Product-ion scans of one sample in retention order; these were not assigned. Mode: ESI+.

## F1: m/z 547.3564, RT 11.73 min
m/z	RA
90.959	21
116.143	17
121.139	20
127.858	19
147.039	23
375.165	59
431.229	100
487.297	42
488.300	22
529.196	46

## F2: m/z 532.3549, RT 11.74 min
m/z	RA
94.927	1
98.042	1
161.884	1
195.003	6
319.110	2
320.115	4
339.293	2
375.171	56
376.175	100
431.234	25
432.238	99
444.064	1
477.127	2
487.302	2
488.300	41

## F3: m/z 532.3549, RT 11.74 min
m/z	RA
375.275	1
376.232	1
431.265	6
432.253	17
487.347	10
488.318	100

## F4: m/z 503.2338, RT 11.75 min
m/z	RA
217.073	12
297.112	1
353.208	8
447.132	100
447.843	1
457.506	2
485.399	2

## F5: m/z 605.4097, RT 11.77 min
m/z	RA
149.139	10
249.212	10
265.294	100
321.228	12
341.335	9
500.983	9
515.516	7
517.424	7
526.353	19
531.484	12
533.185	8
546.292	23
547.288	12
548.229	31
549.296	26
562.320	14
591.275	9
596.267	10

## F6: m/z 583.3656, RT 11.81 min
m/z	RA
97.076	75
143.906	7
160.161	7
191.233	6
303.049	7
311.060	6
334.996	7
376.158	10
499.061	7
515.919	6
525.251	100
543.254	98
561.265	26

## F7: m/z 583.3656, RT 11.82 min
m/z	RA
182.146	2
322.289	3
369.218	8
435.259	8
437.203	7
487.484	3
502.240	4
506.047	3
518.980	3
524.212	6
525.310	100
526.396	3
528.323	3
537.797	3
539.306	2
544.837	2
563.231	5
565.325	9

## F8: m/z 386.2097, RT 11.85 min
m/z	RA
149.099	100
342.810	52
384.042	59

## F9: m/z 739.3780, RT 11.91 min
m/z	RA
269.146	59
297.848	34
355.902	33
441.192	37
457.422	60
463.255	50
493.183	63
505.459	64
548.276	35
578.212	40
578.941	41
588.388	86
652.287	31
693.632	82
694.623	69
716.197	63
725.301	35
730.206	100

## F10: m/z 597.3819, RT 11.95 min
m/z	RA
313.170	32
358.938	8
380.297	10
394.119	6
423.294	10
436.319	17
449.126	18
479.359	12
484.376	16
502.964	17
536.306	7
541.399	100
542.337	33
543.249	13
551.411	7
552.394	14
570.444	13
579.698	16

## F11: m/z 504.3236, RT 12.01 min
m/z	RA
161.954	3
174.164	3
183.029	3
238.955	3
253.244	4
262.980	3
289.971	3
299.734	3
319.103	5
320.113	5
333.930	3
363.653	3
375.172	41
376.175	100
377.174	3
431.231	14
432.237	79
488.301	33

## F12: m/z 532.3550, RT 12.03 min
m/z	RA
319.109	13
375.171	100
431.233	27
487.297	3

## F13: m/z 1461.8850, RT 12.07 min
m/z	RA
504.348	30
585.828	29
636.024	28
777.479	43
855.193	29
859.313	36
965.341	31
975.533	38
1014.292	27
1056.528	33
1093.462	26
1194.993	56
1256.345	63
1290.145	100
1322.535	31
1352.727	46
1364.683	54
1399.066	27

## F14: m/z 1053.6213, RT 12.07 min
m/z	RA
226.754	24
371.173	22
585.359	62
644.039	15
678.224	16
692.305	15
715.044	14
893.891	20
905.686	16
915.781	22
924.610	17
955.351	17
997.457	100
1011.628	31
1023.081	39
1028.453	16
1035.860	16
1037.741	29

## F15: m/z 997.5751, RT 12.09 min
m/z	RA
96.082	3
152.138	3
180.792	4
188.901	3
228.023	3
345.863	3
348.892	3
375.157	11
431.214	4
509.278	48
510.281	100
511.284	55
676.176	3
682.300	3
753.071	3
760.626	3
875.271	3
952.066	3

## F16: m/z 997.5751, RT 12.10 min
m/z	RA
484.875	4
509.312	58
510.343	100
511.352	34
571.904	4
669.312	3
691.477	4
764.491	6
877.325	8
885.469	6
897.023	4
936.926	6
940.680	15
941.593	30
942.638	5
977.422	3
978.870	12
979.826	6

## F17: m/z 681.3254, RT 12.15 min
m/z	RA
195.003	74
465.812	12
479.654	15
497.116	12
502.441	11
509.437	22
527.156	11
549.390	26
559.360	17
583.328	10
604.401	8
622.294	100
629.988	10
638.268	22
654.122	14
662.500	19
663.243	40
669.133	8

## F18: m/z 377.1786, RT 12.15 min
m/z	RA
263.046	17
264.050	60
265.052	79
319.109	3
320.112	35
321.115	100
377.178	31

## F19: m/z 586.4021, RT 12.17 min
m/z	RA
431.370	2
487.410	16
488.331	4
525.427	13
526.294	100
527.325	18
528.333	2
529.304	2
530.300	7
531.269	2
543.295	3
544.325	5
545.349	10
548.280	3
550.383	5
568.465	7
569.509	19
576.996	3

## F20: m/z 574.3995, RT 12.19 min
m/z	RA
105.121	6
145.967	5
319.086	8
375.170	100
385.137	6
431.235	68
487.296	18
500.598	6
529.206	6
558.182	7

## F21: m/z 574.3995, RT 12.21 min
m/z	RA
251.916	5
319.084	4
389.348	9
400.285	5
486.692	7
487.346	100
488.367	4
500.267	6
501.324	4
514.395	6
516.504	7
529.320	4
530.899	12
539.308	14
555.604	4
556.485	51
557.463	61
565.738	8

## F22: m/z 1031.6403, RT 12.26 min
m/z	RA
531.267	13
532.200	10
545.295	14
643.236	11
691.310	12
734.423	8
885.561	8
891.486	10
913.375	8
923.391	9
946.310	8
970.656	17
972.214	13
974.561	26
975.505	100
976.418	11
1013.703	90
1014.727	60

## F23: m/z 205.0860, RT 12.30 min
m/z	RA
91.099	58
149.132	83
163.046	64
187.854	52
187.925	81
199.192	57
203.084	100

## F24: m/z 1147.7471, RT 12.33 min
m/z	RA
413.883	41
490.458	39
730.417	37
813.681	63
869.546	50
885.828	50
887.487	43
898.570	42
1002.460	32
1008.233	41
1018.126	43
1031.281	38
1052.618	50
1075.946	91
1088.428	39
1103.468	31
1114.230	33
1130.783	100

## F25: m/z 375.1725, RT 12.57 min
m/z	RA
263.047	44
319.109	100
375.172	58

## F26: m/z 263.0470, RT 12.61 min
m/z	RA
95.122	4
109.048	4
118.955	3
120.850	2
122.037	3
123.062	5
141.140	2
147.101	4
163.173	8
165.161	15
181.214	3
189.163	6
205.222	5
217.153	9
219.257	3
235.091	4
244.184	3
245.290	100

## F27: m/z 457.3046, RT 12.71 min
m/z	RA
98.096	10
99.100	3
146.981	3
150.823	1
156.138	100
157.142	53
219.193	1
232.876	1
240.781	1
250.985	3
261.887	1
300.060	1
311.261	2
372.164	1
375.144	2
399.249	2
439.273	2

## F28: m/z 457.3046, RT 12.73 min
m/z	RA
98.078	10
156.088	100
157.179	76
184.981	8
251.200	15
273.170	11
325.254	9
337.253	10
372.207	22
397.109	18
398.056	12
399.284	58
415.083	11
416.283	14
430.137	8
439.362	49
440.358	14
442.777	8

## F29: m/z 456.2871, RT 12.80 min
m/z	RA
156.059	100
157.110	2
251.022	5
256.205	2
307.107	2
323.124	2
350.260	2
352.304	3
354.366	2
358.439	3
371.133	7
372.018	3
384.146	2
397.430	2
398.275	15
425.903	2
438.221	8
439.346	8

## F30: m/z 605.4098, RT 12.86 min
m/z	RA
245.231	2
265.214	10
267.089	2
289.294	3
316.974	3
321.214	3
431.980	2
509.301	8
531.461	4
545.420	3
546.384	18
547.402	100
549.240	3
560.992	2
562.095	3
586.607	3
587.405	8
588.546	4

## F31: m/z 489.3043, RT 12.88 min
m/z	RA
121.064	11
122.068	4
133.086	10
165.031	5
165.091	7
166.093	5
233.190	4
234.193	5
263.048	8
264.049	12
265.052	10
278.219	7
319.108	20
320.112	62
321.115	57
375.171	9
376.175	56
377.178	100

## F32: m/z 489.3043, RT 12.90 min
m/z	RA
375.213	1
376.219	6
377.156	9
431.401	3
432.264	27
433.223	100
471.296	2
472.315	13

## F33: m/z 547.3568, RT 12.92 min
m/z	RA
207.938	2
316.143	2
341.094	2
371.311	3
404.418	3
461.225	2
475.451	2
487.267	41
488.355	5
489.353	6
491.143	3
503.231	3
509.137	2
515.254	8
529.341	19
530.360	100
538.388	20
539.009	9

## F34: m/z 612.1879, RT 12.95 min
m/z	RA
149.045	19
213.163	10
215.143	21
221.084	11
223.051	40
271.206	25
279.114	100
285.011	11
287.006	13
299.061	12
301.057	10
335.178	20
355.070	40
356.068	25
357.067	55
483.044	15
539.097	48
595.159	25

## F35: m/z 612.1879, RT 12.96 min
m/z	RA
299.917	1
355.005	2
356.119	8
357.129	10
373.237	1
448.172	2
465.140	1
487.037	1
520.751	1
527.342	2
537.885	2
549.342	3
552.276	4
556.156	6
556.935	1
571.555	2
595.203	100
604.018	2

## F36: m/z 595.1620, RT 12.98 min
m/z	RA
159.107	2
215.074	4
223.052	4
243.140	4
271.188	11
279.132	15
335.200	36
389.008	12
406.988	10
415.252	9
483.050	20
509.081	10
510.228	2
539.115	100
540.200	4
565.172	63
566.261	6
577.428	4

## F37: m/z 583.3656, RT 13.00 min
m/z	RA
284.709	8
415.285	7
442.259	6
445.520	5
449.385	13
473.236	79
498.651	5
523.273	16
525.337	100
527.274	11
530.336	6
538.545	6
539.301	7
542.495	6
547.371	8
563.375	5
565.217	71
566.256	29

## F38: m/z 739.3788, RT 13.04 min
m/z	RA
253.096	19
489.537	10
529.134	8
531.356	28
545.384	100
618.253	11
641.630	36
647.533	13
665.330	8
678.522	10
679.170	14
681.181	11
695.330	22
696.643	12
710.491	10
720.716	14
721.593	40
722.400	14

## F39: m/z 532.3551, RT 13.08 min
m/z	RA
176.992	2
195.003	6
319.108	4
320.113	3
339.289	3
375.172	49
376.175	100
431.233	22
432.237	86
441.239	1
477.131	1
487.297	3
488.300	29

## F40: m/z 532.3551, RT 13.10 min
m/z	RA
431.227	5
432.238	20
487.425	14
488.315	100
489.203	2
515.320	2
516.311	3

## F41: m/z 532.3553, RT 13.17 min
m/z	RA
319.109	4
375.172	100
431.234	89
487.296	28
532.353	5

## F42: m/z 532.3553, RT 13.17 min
m/z	RA
375.180	1
431.257	22
487.290	100
515.383	2

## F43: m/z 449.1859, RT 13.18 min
m/z	RA
147.046	8
164.974	1
242.951	100
261.117	2
337.175	1
353.192	1
389.062	2
393.163	26
403.124	2
417.272	25
430.307	1
431.198	5

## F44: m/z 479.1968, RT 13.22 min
m/z	RA
202.870	2
220.856	1
366.918	3
369.258	5
377.271	2
399.713	4
405.411	2
409.224	3
419.364	5
423.173	100
430.173	2
435.012	2
439.333	3
444.327	1
447.205	17
461.462	3
462.230	1

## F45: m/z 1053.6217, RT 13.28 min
m/z	RA
234.785	40
298.276	20
381.965	22
392.132	24
452.350	19
524.700	18
551.284	22
585.640	26
623.615	39
685.334	21
813.213	36
852.571	30
941.808	20
946.323	35
997.369	100
1021.639	44
1035.756	87
1040.704	45

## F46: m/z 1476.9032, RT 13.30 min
m/z	RA
373.688	18
446.871	22
561.620	19
651.119	29
896.297	30
1044.399	28
1087.886	24
1113.535	24
1177.706	18
1245.978	23
1259.301	15
1267.649	49
1283.722	15
1329.896	59
1352.930	16
1367.059	22
1368.984	100
1383.237	17

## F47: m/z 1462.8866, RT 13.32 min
m/z	RA
303.840	22
437.326	17
679.937	30
804.961	19
830.689	23
955.625	21
987.781	21
1024.714	21
1171.833	20
1252.047	28
1274.072	19
1317.437	22
1333.555	32
1387.488	18
1407.071	17
1414.093	21
1444.753	28
1455.039	100

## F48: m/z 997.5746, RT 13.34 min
m/z	RA
154.134	3
211.971	2
304.307	2
328.773	3
375.154	4
431.226	6
438.717	2
487.288	5
509.279	52
510.282	100
511.113	5
511.284	53
553.701	3
661.077	3
799.186	3
832.567	2
944.616	2
982.797	2

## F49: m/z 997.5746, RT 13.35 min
m/z	RA
250.813	3
256.191	2
379.726	3
438.854	2
509.299	32
510.360	100
511.362	36
573.789	4
617.969	3
810.290	3
826.134	3
921.928	5
940.541	15
941.691	12
942.667	6
968.296	3
970.428	2
984.646	2

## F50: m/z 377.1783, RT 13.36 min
m/z	RA
263.046	16
264.050	61
265.052	81
319.108	4
320.112	38
321.115	100
375.151	2
377.178	35

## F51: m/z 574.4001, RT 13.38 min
m/z	RA
124.914	5
241.045	4
251.169	6
313.252	5
333.169	6
337.185	5
352.759	6
368.019	4
370.328	3
431.422	8
487.400	100
520.073	6
530.436	11
532.025	8
533.394	7
547.038	3
556.382	8
557.302	10

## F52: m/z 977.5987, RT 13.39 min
m/z	RA
263.033	7
320.110	12
375.169	68
376.175	100
377.177	83
378.181	40
379.185	10
426.081	6
431.244	9
432.236	34
433.241	41
434.243	26
435.246	12
487.288	9
627.745	7
921.440	10
973.506	8
974.516	8

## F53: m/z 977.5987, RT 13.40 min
m/z	RA
320.892	6
375.228	35
376.188	49
377.089	45
378.203	29
379.228	11
431.320	25
432.295	37
433.236	58
434.240	19
435.241	10
487.387	14
488.278	70
489.276	100
490.359	70
491.366	24
817.779	5
921.537	7

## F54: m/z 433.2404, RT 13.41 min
m/z	RA
98.984	100
100.989	2
150.142	2
208.953	6
210.950	10
213.048	2
225.129	2
263.045	2
264.051	10
265.054	5
319.105	4
320.113	22
321.115	33
373.135	2
375.158	6
376.173	18
377.178	46
431.224	3

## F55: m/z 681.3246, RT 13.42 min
m/z	RA
195.109	99
212.870	66
252.916	58
263.288	50
267.245	78
353.373	57
377.369	58
461.526	81
512.424	58
537.966	67
555.906	62
561.302	100
562.761	65
570.608	72
597.522	63
622.160	50
639.209	53
668.776	63

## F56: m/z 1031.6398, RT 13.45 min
m/z	RA
529.299	5
531.423	5
545.258	7
718.477	7
730.569	5
846.482	5
863.310	5
894.002	7
918.357	11
919.609	15
920.490	6
948.555	4
960.482	5
974.606	53
975.498	100
976.376	34
977.288	6
1013.678	13

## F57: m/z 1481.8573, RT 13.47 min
m/z	RA
628.336	6
630.955	6
802.513	9
939.488	9
940.504	21
995.632	100
996.795	74
1013.571	10
1127.454	7
1281.605	15
1311.432	25
1330.431	6
1364.514	10
1395.361	9
1412.500	25
1426.646	48
1427.733	7
1461.852	23

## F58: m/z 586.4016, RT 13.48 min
m/z	RA
350.076	5
379.220	9
455.671	4
487.502	10
525.298	16
526.275	100
527.329	18
528.368	3
530.430	7
531.375	5
543.991	7
545.323	5
547.967	14
550.491	7
551.365	3
558.360	6
568.354	4
569.340	8

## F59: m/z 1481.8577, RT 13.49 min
m/z	RA
623.534	8
627.033	7
744.466	5
838.322	5
883.378	5
939.867	5
949.822	4
995.568	100
1033.685	5
1120.217	4
1134.732	5
1194.001	5
1206.911	6
1275.165	12
1416.740	7
1425.926	28
1444.665	6
1477.186	15

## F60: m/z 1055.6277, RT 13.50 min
m/z	RA
225.152	28
283.181	26
307.853	28
319.098	29
326.916	25
351.240	24
375.158	100
458.516	26
471.732	26
946.383	27

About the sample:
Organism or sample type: Homo sapiens
Acquired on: LTQ Orbitrap Velos
Sample: strain: Calu-3; treatment: mock infection; material: cultured lung cells, lipid extract; time: 12 h; method: lipidomics LC-MS/MS, positive mode, C18 column, LTQ Orbitrap Velos; extract: MPLEx chloroform/methanol, organic phase (lipids)
Title: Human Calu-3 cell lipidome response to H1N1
